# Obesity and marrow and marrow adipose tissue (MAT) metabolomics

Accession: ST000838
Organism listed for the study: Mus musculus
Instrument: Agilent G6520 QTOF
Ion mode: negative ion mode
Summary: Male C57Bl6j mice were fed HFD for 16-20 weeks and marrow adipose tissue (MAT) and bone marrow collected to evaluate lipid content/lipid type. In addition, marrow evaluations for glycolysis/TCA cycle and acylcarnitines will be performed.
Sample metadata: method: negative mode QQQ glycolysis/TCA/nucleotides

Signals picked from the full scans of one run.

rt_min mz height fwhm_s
15.93 326.025 1.5e3 27
15.93 341.037 1.4e3 72
15.93 473.266 1.3e3 7
15.93 474.261 1.1e3 7
15.93 485.269 1.1e3 21
15.93 617.351 9.5e2 98
15.93 528.295 9.3e2 66
15.93 607.362 7.6e2 25
15.95 504.291 1.7e3 24
15.95 304.066 1.5e3 106
15.95 389.125 1.2e3 7
15.95 390.129 8.9e2 11
15.95 174.061 7.6e2 47
15.97 434.300 1.2e3 57
15.97 276.055 1.1e3 17
15.97 431.184 1.1e3 8
15.97 209.066 1.1e3 39
15.97 195.036 1.1e3 75
15.97 475.291 9.8e2 10
15.97 579.338 9.4e2 7
15.97 214.917 7.8e2 38
15.98 516.290 1.0e3 18
15.98 331.924 9.0e2 84
16.00 415.183 9.9e2 77
16.00 432.269 8.9e2 7
16.00 291.103 8.6e2 10
16.02 474.248 1.0e3 12
16.02 260.923 9.9e2 53
16.02 435.285 9.1e2 55
16.02 544.304 8.7e2 14
16.02 397.869 7.6e2 65
16.03 299.823 1.5e3 45
16.03 637.347 1.2e3 118
16.03 500.264 8.7e2 11
16.03 275.109 8.4e2 21
16.03 333.121 7.9e2 27
16.05 459.311 1.0e3 21
16.05 360.145 9.4e2 29
16.07 270.902 1.4e3 11
16.07 727.364 1.4e3 195
16.07 419.215 1.3e3 8
16.07 156.947 8.6e2 58
16.07 511.288 7.6e2 63
16.08 502.266 1.6e3 94
16.08 514.294 1.1e3 24
16.08 661.375 1.1e3 170
16.08 431.281 7.5e2 31
16.10 663.354 1.1e3 110
16.10 289.104 9.9e2 22
16.10 375.177 9.2e2 11
16.12 673.352 1.4e3 84
16.12 697.359 9.4e2 8
16.13 473.274 1.5e3 35
16.13 276.053 1.5e3 261
16.13 194.909 1.1e3 10
16.13 270.937 9.5e2 7
16.13 699.363 9.4e2 48
16.13 401.201 9.1e2 40
16.13 180.991 9.0e2 54
16.13 329.934 8.7e2 17
16.13 340.039 8.0e2 51
16.15 276.935 1.0e3 71
16.15 519.281 9.4e2 30
16.15 458.224 8.1e2 13
16.15 391.124 7.9e2 11
16.17 212.931 1.4e3 14
16.17 532.313 1.0e3 33
16.17 475.288 9.1e2 5
16.17 367.067 7.9e2 21
16.18 511.284 1.0e3 13
16.20 293.895 1.2e3 17
16.20 421.221 9.4e2 15
16.20 664.342 7.8e2 29
16.22 325.173 1.3e3 20
16.22 531.297 1.2e3 14
16.23 431.185 1.3e3 16
16.23 474.255 1.1e3 36
16.23 233.062 1.0e3 13
16.23 543.297 9.9e2 24
16.23 477.273 9.3e2 13
16.25 331.106 1.7e3 117
16.25 446.238 1.1e3 9
16.25 491.268 1.1e3 5
16.25 585.342 1.0e3 48
16.25 275.110 8.6e2 5
16.25 518.285 8.2e2 19
16.25 403.197 7.7e2 6
16.27 516.282 1.0e3 17
16.27 458.228 1.0e3 21
16.27 227.204 8.1e2 26
16.27 729.368 7.8e2 18
16.30 516.295 8.8e2 9
16.30 636.361 8.4e2 111
16.30 541.287 7.6e2 13
16.32 130.995 1.5e3 40
16.32 502.269 1.3e3 9
16.32 447.266 1.2e3 14
16.32 623.167 8.3e2 20
16.33 253.021 1.3e3 14
16.33 663.351 1.2e3 73
16.33 390.255 1.1e3 17
16.35 447.274 1.6e3 12
16.35 389.127 1.4e3 40
16.37 348.877 1.1e3 8
16.37 194.910 9.1e2 12
16.37 318.150 8.0e2 7
16.38 504.291 1.6e3 9
16.38 673.348 1.3e3 65
16.38 177.043 8.1e2 13
16.38 420.229 7.8e2 5
16.41 317.097 1.1e3 10
16.41 432.268 8.5e2 19
16.43 338.900 1.2e3 58
16.43 445.239 1.2e3 5
16.43 332.138 7.9e2 24
16.45 485.271 1.2e3 21
16.45 134.867 1.1e3 12
16.45 460.243 1.0e3 15
16.45 475.286 9.4e2 15
16.45 294.891 9.4e2 26
16.45 325.173 8.9e2 7
16.46 447.261 9.7e2 8
16.46 442.871 9.7e2 53
16.46 418.228 9.0e2 8
16.46 357.001 8.7e2 18
16.46 477.279 8.3e2 9
16.46 450.310 8.2e2 10
16.46 329.927 7.6e2 34
16.48 290.909 1.8e3 50
16.48 156.948 8.4e2 27
16.50 341.036 1.3e3 43
16.50 397.867 8.0e2 58
16.50 285.098 8.0e2 7
16.50 375.185 7.9e2 9
16.51 317.104 1.0e3 7
16.53 348.879 1.2e3 45
16.53 208.073 9.3e2 40
16.55 304.068 1.3e3 13
16.55 434.293 9.5e2 8
16.55 500.263 8.4e2 5
16.55 514.289 7.5e2 6
16.56 259.924 1.6e3 77
16.56 581.366 9.6e2 28
16.56 358.158 9.3e2 42
16.58 464.273 9.1e2 34
16.58 325.170 8.3e2 10
16.60 418.235 1.1e3 20
16.60 360.150 9.3e2 9
16.60 543.288 8.6e2 17
16.60 431.193 8.2e2 7
16.61 419.222 1.3e3 16
16.61 447.268 1.2e3 7
16.61 445.239 1.1e3 10
16.61 390.134 1.0e3 39
16.61 276.935 1.0e3 42
16.61 544.302 1.0e3 83
16.61 519.277 9.5e2 21
16.61 421.224 9.3e2 42
16.61 401.202 8.4e2 52
16.63 505.283 1.7e3 29
16.63 671.338 1.6e3 226
16.63 473.267 1.6e3 13
16.63 532.315 1.2e3 71
16.63 545.296 9.7e2 31
16.63 352.861 8.6e2 47
16.65 435.283 9.0e2 11
16.66 486.257 1.8e3 139
16.66 380.978 8.1e2 61
16.68 263.112 1.1e3 23
16.68 233.105 9.8e2 26
16.70 472.253 1.9e3 222
16.70 331.107 1.8e3 38
16.70 326.025 1.4e3 51
16.70 431.181 9.4e2 32
16.71 281.251 7.8e2 31
16.73 403.000 1.8e3 187
16.73 356.998 8.3e2 45
16.75 219.090 1.4e3 15
16.75 416.272 1.3e3 81
16.75 194.911 1.1e3 21
16.76 370.872 1.8e3 98
16.76 445.250 1.2e3 7
16.76 435.288 9.4e2 6
16.76 289.102 9.0e2 19
16.78 311.913 1.7e3 8
16.78 699.359 1.0e3 44
16.78 605.347 9.5e2 33
16.78 360.144 8.9e2 19
16.80 460.245 1.3e3 12
16.80 617.351 9.4e2 134
16.81 260.919 1.0e3 8
16.81 440.876 9.0e2 41
16.81 367.067 8.2e2 13
16.83 119.018 1.5e3 71
16.83 253.020 1.5e3 20
16.83 474.260 1.1e3 11
16.83 491.274 1.1e3 69
16.83 288.074 9.8e2 8
16.83 153.871 7.7e2 45
16.83 519.285 7.6e2 11
16.85 225.072 1.8e3 10
16.85 250.980 1.5e3 11
16.85 155.949 1.4e3 69
16.85 471.264 1.1e3 58
16.85 152.988 9.9e2 12
16.86 527.282 1.2e3 83
16.86 477.274 9.7e2 26
16.86 506.289 8.4e2 22
16.88 502.264 1.3e3 11
16.88 447.274 1.2e3 16
16.88 516.285 1.1e3 25
16.88 293.894 1.1e3 82
16.90 233.060 1.3e3 10
16.91 161.046 1.7e3 17
16.91 191.023 1.4e3 5
16.93 195.037 1.0e3 16
16.93 189.076 9.1e2 19
16.93 335.799 7.7e2 13
16.95 347.092 1.8e3 81
16.95 205.073 1.4e3 29
16.95 531.297 1.3e3 41
16.95 464.271 1.1e3 53
16.95 346.098 7.9e2 12
16.96 212.931 1.4e3 53
16.96 408.284 1.1e3 96
16.96 294.893 1.1e3 22
16.96 288.068 1.0e3 12
16.96 459.307 9.6e2 16
16.96 421.225 8.7e2 49
16.96 116.028 8.5e2 11
16.96 545.296 8.3e2 52
16.98 418.229 1.2e3 11
16.98 159.847 1.1e3 15
16.98 500.263 8.1e2 7
16.98 235.925 8.0e2 13
17.00 119.017 1.2e3 10
17.00 161.844 1.1e3 19
17.00 233.064 1.1e3 5
17.00 514.297 1.0e3 41
17.00 474.251 1.0e3 17
17.00 374.142 7.8e2 26
17.01 389.128 1.1e3 9
17.03 504.293 1.8e3 38
17.03 447.268 1.3e3 9
17.03 579.333 1.1e3 106
17.03 475.286 1.1e3 25
17.03 516.280 9.1e2 5
17.03 174.058 8.0e2 10
17.03 518.285 7.9e2 36
17.04 432.273 8.7e2 8
17.04 420.226 8.6e2 36
17.06 419.216 1.2e3 21
17.06 259.817 1.2e3 26
17.06 270.902 9.5e2 7
17.06 276.058 8.5e2 9
17.08 177.042 1.4e3 31
17.08 365.893 1.4e3 150
17.08 145.052 1.1e3 17
17.08 375.188 7.6e2 13
17.09 173.081 1.5e3 35
17.09 499.283 1.2e3 67
17.09 156.946 9.3e2 26
17.11 572.085 1.7e3 11
17.11 418.234 1.4e3 28
17.11 191.020 9.4e2 11
17.11 360.142 7.7e2 11
17.13 329.030 1.6e3 32
17.13 516.294 9.0e2 11
17.16 238.982 1.0e3 40
17.16 542.074 9.5e2 7
17.16 500.274 7.8e2 12
17.18 458.225 1.1e3 47
17.18 196.998 8.0e2 30
17.19 136.026 1.5e3 11
17.19 419.225 1.1e3 8
17.19 139.034 1.0e3 8
17.19 435.283 9.1e2 37
17.19 331.922 8.0e2 41
17.21 236.990 1.8e3 5
17.21 318.982 1.7e3 9
17.21 71.015 1.7e3 9
17.21 504.300 1.5e3 5
17.21 240.007 1.3e3 8
17.21 259.821 1.3e3 8
17.21 314.964 1.1e3 9
17.23 447.275 1.3e3 53
17.24 208.073 9.9e2 32
17.26 475.297 9.1e2 9
17.28 348.882 1.1e3 8
17.29 227.205 7.9e2 9
17.31 195.994 9.4e2 40
17.33 290.909 1.7e3 27
17.33 259.819 1.2e3 14
17.33 188.988 1.1e3 9
17.33 209.065 9.9e2 53
17.33 136.892 7.7e2 5
17.34 130.994 1.1e3 49
17.34 331.105 1.1e3 9
17.34 544.308 9.8e2 15
17.34 475.282 9.6e2 7
17.34 194.908 9.3e2 18
17.34 346.098 8.1e2 26
17.34 329.924 8.0e2 37
17.34 235.923 7.8e2 11
17.36 253.011 1.2e3 17
17.36 581.367 1.1e3 28
17.36 317.098 9.4e2 11
17.36 699.359 8.1e2 31
17.38 276.055 1.1e3 13
17.38 637.351 1.0e3 11
17.39 673.345 1.1e3 14
17.39 476.312 8.9e2 9
17.41 445.250 1.1e3 12
17.41 238.981 7.9e2 12
17.43 391.574 1.4e3 9
17.43 680.114 1.0e3 10
17.44 806.135 1.8e3 10
17.44 188.984 1.0e3 39
17.48 389.128 1.2e3 14
17.48 419.216 1.2e3 18
17.48 341.034 1.1e3 20
17.49 404.995 7.6e2 13
17.51 499.282 1.2e3 19
17.51 458.225 9.4e2 66
17.51 729.361 9.4e2 104
17.53 332.918 1.4e3 31
17.53 697.354 1.1e3 146
17.53 431.187 8.1e2 8
17.53 585.344 8.1e2 95
17.54 316.065 1.2e3 28
17.54 464.274 1.0e3 24
17.54 421.221 9.1e2 18
17.54 460.232 8.9e2 7
17.54 519.283 8.4e2 34
17.54 765.346 8.0e2 19
17.56 207.017 1.3e3 7
17.56 390.130 9.4e2 18
17.58 446.242 1.5e3 23
17.58 531.300 1.4e3 26
17.58 477.275 9.5e2 18
17.58 661.376 9.4e2 102
17.58 238.983 9.1e2 7
17.58 360.147 8.8e2 23
17.58 579.326 7.9e2 8
17.59 313.910 1.4e3 58
17.59 326.026 1.2e3 18
17.59 348.882 9.5e2 15
17.59 380.978 8.1e2 9
17.61 290.913 1.5e3 8
17.61 502.266 1.3e3 34
17.61 317.095 1.1e3 8
17.61 276.052 1.0e3 22
17.61 419.221 1.0e3 11
17.61 289.099 9.6e2 23
17.61 464.268 8.7e2 9
17.61 665.341 8.5e2 29
17.61 358.157 8.1e2 20
17.63 474.257 1.2e3 29
17.63 460.239 1.1e3 34
17.63 389.123 1.0e3 11
17.63 663.348 9.5e2 31
17.63 420.222 8.2e2 7
17.64 138.983 1.4e3 15
17.64 673.351 1.3e3 18
17.64 367.067 8.5e2 12
17.66 253.020 1.2e3 12
17.66 532.314 1.2e3 21
17.66 581.357 9.4e2 18
17.66 605.351 9.0e2 19
17.66 514.290 8.8e2 17
17.66 275.107 7.9e2 16
17.66 500.269 7.8e2 12
17.67 177.041 1.1e3 80
17.71 317.098 1.0e3 8
17.72 446.245 1.1e3 12
17.72 291.095 8.4e2 6
17.72 208.073 8.1e2 20
17.74 212.945 1.1e3 8
17.74 235.922 8.4e2 10
17.77 459.307 9.8e2 11
17.77 307.001 8.7e2 10
17.79 264.043 1.2e3 10
17.81 421.001 1.8e3 6
17.81 194.912 1.6e3 10
17.81 343.023 1.5e3 10
17.81 421.226 8.9e2 16
17.82 118.944 1.7e3 7
17.82 426.888 1.3e3 8
17.82 291.023 1.2e3 7
17.82 444.908 1.1e3 6
17.82 579.329 8.7e2 7
17.82 216.913 8.6e2 8
17.84 356.995 1.6e3 12
17.84 365.929 1.3e3 5
17.86 197.962 8.2e2 12
17.87 248.046 1.7e3 68
17.87 180.992 1.0e3 11
17.87 230.987 9.5e2 5
17.87 331.919 9.4e2 25
17.87 276.937 9.2e2 10
